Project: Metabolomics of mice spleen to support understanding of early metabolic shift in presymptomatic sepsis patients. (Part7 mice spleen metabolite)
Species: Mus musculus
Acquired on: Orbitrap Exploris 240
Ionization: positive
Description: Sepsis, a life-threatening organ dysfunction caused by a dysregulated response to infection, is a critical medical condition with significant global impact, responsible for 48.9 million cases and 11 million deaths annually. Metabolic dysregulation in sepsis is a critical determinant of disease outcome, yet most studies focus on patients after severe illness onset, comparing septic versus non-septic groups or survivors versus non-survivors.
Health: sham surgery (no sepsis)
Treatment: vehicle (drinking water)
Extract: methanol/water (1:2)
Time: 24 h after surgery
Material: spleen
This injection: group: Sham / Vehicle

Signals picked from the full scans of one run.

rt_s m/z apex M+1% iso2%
342 608.971 3.6e5 104 -
342 351.166 3.6e5 - -
342 437.250 3.1e5 - -
343 340.184 3.9e5 - -
343 478.807 3.2e5 - -
344 318.202 2.8e6 14 -
344 233.150 1.6e6 - -
344 225.121 1.2e6 - -
344 959.798 9.6e5 77 -
344 960.049 9.4e5 - -
344 406.274 9.3e5 - -
344 778.249 8.2e5 - -
344 783.644 7.9e5 - -
344 778.451 7.7e5 - -
344 784.045 7.3e5 - -
344 767.839 6.5e5 44 -
344 778.651 5.9e5 - -
344 213.160 5.7e5 - -
344 530.282 5.5e5 - -
344 565.259 5.5e5 - -
344 562.315 5.2e5 57 -
344 959.548 4.7e5 89 -
344 778.049 4.2e5 35 -
344 515.283 3.8e5 - -
344 778.853 3.7e5 - -
344 430.302 3.6e5 - -
344 610.283 3.6e5 - -
344 375.224 3.4e5 - -
344 300.192 3.4e5 - -
344 340.198 2.4e6 18 -
344 599.677 2.3e6 96 -
344 72.081 2.0e6 - -
344 268.127 1.5e6 - -
344 768.240 1.3e6 - -
344 229.118 1.3e6 11 -
344 768.040 1.1e6 - -
344 768.441 7.7e5 - -
344 654.029 7.1e5 93 -
344 104.071 6.8e5 - -
344 783.845 6.3e5 - -
344 317.161 6.2e5 - -
344 228.134 4.9e5 - -
344 768.642 4.4e5 - -
344 352.198 4.0e5 - -
344 784.245 4.0e5 - -
344 783.443 3.7e5 74 -
344 475.746 3.5e5 - -
344 421.256 3.4e5 - -
344 212.092 3.0e5 - -
344 652.710 3.0e5 107 -
344 486.733 3.0e5 - -
344 346.197 2.8e5 - -
345 607.327 2.9e6 78 -
345 883.527 2.7e6 95 -
345 442.518 2.4e6 - -
345 442.267 2.3e6 78 -
345 286.176 2.3e6 - -
345 596.681 1.7e6 109 -
345 800.260 1.5e6 - -
345 384.772 1.1e6 55 -
345 606.991 1.0e6 - -
345 380.193 1.0e6 41 -
345 373.281 6.8e5 23 -
345 614.654 5.9e5 65 -
345 443.019 5.1e5 - -
345 630.350 4.3e5 116 -
345 606.812 3.6e5 - -
345 810.443 3.5e5 - -
345 485.236 3.4e5 - -
345 416.287 3.0e5 - -
345 256.850 2.9e5 - -
345 308.158 2.8e5 - -
345 456.762 2.8e5 50 -
346 799.659 2.6e6 - -
346 800.060 2.4e6 - -
346 799.458 1.5e6 40 -
346 582.300 8.3e5 - -
346 275.124 6.6e5 - -
346 666.550 5.8e5 50 -
346 788.249 5.4e5 - -
346 804.255 5.2e5 - -
346 494.264 5.0e5 47 -
346 495.267 4.8e5 - -
346 456.293 4.3e5 - -
346 804.055 4.2e5 - -
346 788.450 4.2e5 - -
346 666.385 3.4e5 128 -
346 425.222 3.3e5 - -
346 455.747 3.2e5 - -
346 788.651 3.0e5 - -
346 281.149 2.4e6 15 8
346 162.076 9.0e5 - -
346 360.870 8.8e5 - -
346 283.126 6.9e5 - -
346 466.751 5.0e5 54 -
346 301.116 3.8e5 - -
346 311.124 3.1e5 - -
346 614.944 2.8e5 - -
347 412.219 9.0e5 - -
347 567.293 8.6e5 56 -
347 360.213 6.8e5 - -
347 292.130 4.3e5 - -
347 401.287 4.1e5 - -
347 393.225 3.7e5 - -
347 571.315 3.0e5 56 -
348 242.150 3.1e6 - -
348 282.142 1.6e6 12 -
348 242.100 1.3e6 - -
348 373.208 4.5e5 - -
348 482.765 4.4e5 - -
348 352.187 4.2e5 - -
348 290.171 4.0e5 - -
348 275.079 3.7e5 - -
348 487.275 3.3e5 - -
348 259.105 2.4e6 13 -
348 473.240 2.0e6 - -
348 404.229 1.5e6 25 -
348 240.079 9.4e5 - -
348 333.156 6.1e5 - -
348 373.255 4.0e5 - -
348 643.341 3.9e5 - -
348 269.160 3.7e5 - -
348 420.235 3.7e5 50 -
348 337.048 2.7e5 - -
349 136.076 1.4e6 - -
349 460.751 8.7e5 54 -
349 218.079 8.3e5 - -
349 137.060 7.5e5 - -
349 379.197 7.1e5 - -
349 464.275 5.3e5 - -
349 927.044 5.2e5 108 -
349 464.025 5.2e5 56 -
349 104.053 5.0e5 - -
349 636.337 4.9e5 83 -
349 436.218 4.7e5 - -
349 331.198 3.3e5 - -
349 388.219 3.2e5 - -
349 384.115 2.9e5 - -
350 265.122 3.2e6 - -
350 782.653 1.1e6 - -
350 400.198 7.7e5 27 -
350 652.855 5.9e5 - -
350 414.253 5.0e5 37 -
350 652.605 4.2e5 97 -
350 206.139 3.3e5 - -
350 696.715 3.2e5 105 -
350 631.340 3.1e5 56 -
350 384.716 2.9e5 - -
350 705.391 2.8e5 - -
350 143.118 1.8e6 - -
350 404.193 1.5e6 22 -
350 782.453 1.3e6 - -
350 297.144 1.3e6 - -
350 782.252 1.2e6 - -
350 211.105 8.3e5 - -
350 782.854 6.9e5 - -
350 468.275 6.4e5 47 -
350 288.192 6.4e5 - -
350 919.045 6.0e5 104 -
350 782.052 5.7e5 48 -
350 460.026 5.1e5 - -
350 460.277 5.0e5 - -
350 254.094 4.8e5 - -
350 171.113 4.6e5 - -
350 398.228 3.3e5 - -
350 620.362 3.0e5 - -
351 247.129 1.6e6 - -
351 425.239 1.5e6 - -
351 86.096 1.4e6 - -
351 245.089 9.7e5 - -
351 308.158 9.0e5 13 -
351 391.255 8.8e5 - -
351 861.430 7.5e5 - -
351 300.155 4.5e5 - -
351 230.158 4.2e5 - -
351 853.496 3.8e5 83 -
351 413.237 3.5e5 - -
351 886.845 3.5e5 115 -
351 397.231 3.1e5 76 -
351 173.092 2.9e5 - -
351 802.862 2.9e5 - -
352 642.043 2.4e6 94 -
352 185.128 2.0e6 9 -
352 661.321 1.8e6 - -
352 204.136 9.7e5 - -
352 303.064 8.7e5 - -
352 595.344 8.5e5 89 -
352 459.189 7.2e5 - -
352 241.095 6.3e5 - -
352 320.164 4.9e5 - -
352 104.071 4.8e5 - -
352 802.662 4.1e5 - -
352 802.462 3.8e5 - -
352 583.685 3.6e5 99 -
352 510.290 3.0e5 - -
352 274.176 7.9e5 - -
352 401.287 4.8e5 - -
352 737.396 3.5e5 - -
352 655.687 3.2e5 - -
352 655.576 2.8e5 - -
353 435.281 9.5e5 - -
353 290.171 7.5e5 - -
353 531.774 5.1e5 52 -
353 502.299 4.6e5 - -
353 300.217 4.5e5 - -
353 584.673 3.6e5 - -
353 482.036 3.4e5 - -
353 235.111 3.2e5 - -
354 255.131 1.7e6 - -
354 306.145 1.4e6 16 -
354 384.772 1.3e6 48 -
354 451.732 6.9e5 36 -
354 304.187 6.6e5 - -
354 215.139 5.4e5 - -
354 256.850 3.7e5 - -
354 326.169 3.2e5 - -
354 312.153 3.2e5 - -
354 493.287 2.9e5 - -
354 424.699 3.1e6 41 -
354 547.809 2.0e6 62 -
354 381.211 8.0e5 - -
354 333.192 6.0e5 25 -
354 393.212 4.8e5 - -
354 365.542 3.3e5 - -
354 300.192 2.9e5 - -
355 281.099 1.7e6 - -
355 792.048 1.6e6 - -
355 792.249 1.4e6 - -
355 660.376 1.2e6 - -
355 792.449 1.1e6 - -
355 660.208 9.3e5 110 -
355 320.124 7.9e5 - -
355 792.650 7.3e5 - -
355 730.386 6.5e5 130 -
355 594.026 6.5e5 116 -
355 253.128 5.9e5 - -
355 660.042 5.6e5 - -
355 318.202 5.6e5 - -
355 791.848 5.4e5 54 -
355 528.788 4.9e5 49 -
355 550.116 3.9e5 - -
355 734.743 3.4e5 154 -
355 269.160 3.1e5 - -
356 373.281 1.6e6 18 -
356 481.743 8.8e5 49 -
356 330.179 5.8e5 - -
356 660.710 5.1e5 - -
356 665.722 4.0e5 94 -
356 474.268 3.6e5 - -
356 662.544 3.2e5 83 -
356 439.224 2.3e6 45 -
356 304.150 2.1e6 14 -
356 466.273 7.0e5 54 -
356 345.145 6.7e5 - -
356 276.180 5.9e5 - -
356 456.743 5.2e5 - -
356 376.724 3.6e5 - -
356 795.051 3.1e5 - -
356 794.850 3.0e5 - -
356 159.102 3.0e5 - -
357 261.090 1.7e6 - -
357 313.122 1.5e6 14 -
357 476.248 1.2e6 45 -
357 213.160 5.2e5 - -
357 246.091 3.7e5 - -
357 316.073 3.7e5 - -
357 376.187 3.3e5 - -
358 461.334 2.1e6 - -
358 253.152 1.9e6 - -
358 310.174 1.1e6 - -
358 199.144 1.1e6 - -
358 518.355 8.4e5 - -
358 365.182 8.4e5 35 -
358 344.228 3.1e5 - -
358 328.187 3.0e5 - -
358 423.224 2.9e5 - -
358 614.807 2.7e5 80 -
358 361.198 1.3e6 - -
358 580.691 1.2e6 116 -
358 666.362 1.0e6 65 -
358 462.289 8.1e5 38 -
358 325.139 7.4e5 - -
358 442.748 6.9e5 51 -
358 532.288 4.4e5 - -
358 540.180 4.0e5 - -
358 837.447 3.9e5 - -
358 669.028 3.0e5 95 -
359 678.382 1.4e6 94 -
359 334.161 1.4e6 14 -
359 283.126 1.1e6 - -
359 504.294 1.0e6 - -
359 463.781 8.4e5 - -
359 463.531 7.3e5 66 -
359 692.372 4.6e5 136 -
359 330.202 4.2e5 - -
359 433.302 3.9e5 - -
359 197.129 3.6e5 - -
359 246.145 2.9e5 - -
360 405.271 2.5e6 - -
360 658.341 1.6e6 89 -
360 689.027 1.3e6 86 -
360 670.320 1.2e6 70 -
360 483.257 8.0e5 21 -
360 654.852 7.9e5 - -
360 580.620 7.5e5 126 -
360 447.215 7.1e5 72 -
360 332.218 6.8e5 - -
360 436.570 5.3e5 76 -
360 333.143 5.3e5 - -
360 688.692 5.1e5 - -
360 441.198 4.6e5 - -
360 870.928 3.9e5 - -
360 405.680 3.9e5 56 -
360 681.310 3.3e5 - -
360 572.339 2.9e5 - -
360 225.121 2.2e6 - -
360 362.164 1.8e6 34 -
360 255.131 1.3e6 - -
360 215.139 7.7e5 - -
360 507.268 6.6e5 45 -
360 120.065 6.5e5 - -
360 256.175 5.4e5 - -
360 133.086 4.6e5 - -
360 458.746 4.5e5 48 -
360 415.219 3.9e5 - -
360 723.321 3.4e5 - -
360 457.242 2.8e5 - -
360 462.239 2.7e5 - -
361 269.111 1.4e6 - -
361 229.118 1.2e6 - -
361 201.123 9.9e5 - -
361 646.716 9.0e5 116 -
361 274.212 9.0e5 - -
361 595.016 7.2e5 87 -
361 269.096 6.4e5 - -
361 251.106 5.8e5 - -
361 685.866 5.7e5 - -
361 685.615 4.4e5 - -
361 449.261 4.4e5 - -
361 712.147 3.9e5 108 -
361 347.054 3.8e5 - -
361 359.229 3.0e5 - -
361 613.535 3.0e5 - -
361 485.539 2.9e5 - -
362 219.134 1.7e6 - -
362 576.009 1.7e6 79 -
362 302.207 1.7e6 15 -
362 708.404 1.6e6 40 12
362 521.553 1.0e6 - -
362 521.302 8.2e5 - -
362 334.140 7.8e5 - -
362 304.187 6.6e5 - -
362 653.796 6.5e5 83 -
362 630.843 5.7e5 81 -
362 616.666 4.7e5 - -
362 324.189 3.8e5 - -
362 877.442 3.8e5 - -
362 365.218 3.8e5 - -
362 617.335 3.2e5 - -
362 712.402 3.2e5 - -
362 221.095 9.5e5 - -
362 581.869 9.0e5 52 -
362 293.117 8.0e5 - -
362 373.245 6.3e5 - -
362 744.087 5.3e5 115 -
362 345.213 5.0e5 - -
362 391.730 4.9e5 - -
362 702.395 3.7e5 - -
362 526.361 2.8e5 55 -
363 654.357 1.5e6 35 -
363 310.140 1.5e6 - -
363 104.053 1.3e6 - -
363 661.359 1.2e6 65 -
363 296.158 1.2e6 - -
363 677.327 1.0e6 53 -
363 172.079 4.4e5 - -
363 451.887 4.0e5 - -
363 332.122 3.9e5 - -
363 368.229 3.3e5 - -
363 398.719 3.3e5 - -
363 629.307 3.2e5 - -
363 488.320 2.8e5 - -
364 257.093 2.8e6 10 -
364 596.775 2.4e6 66 -
364 410.227 2.0e6 45 -
364 292.133 1.5e6 - -
364 681.404 1.3e6 - -
364 218.085 1.3e6 - -
364 641.361 9.4e5 - -
364 499.785 8.0e5 55 -
364 189.106 7.4e5 - -
364 282.120 4.2e5 - -
364 541.299 3.8e5 - -
364 436.219 3.3e5 - -
364 217.101 2.8e5 - -
364 516.777 2.7e6 49 -
364 275.100 2.6e6 14 -
364 633.359 2.1e6 95 -
364 166.086 1.1e6 11 -
364 260.160 9.1e5 - -
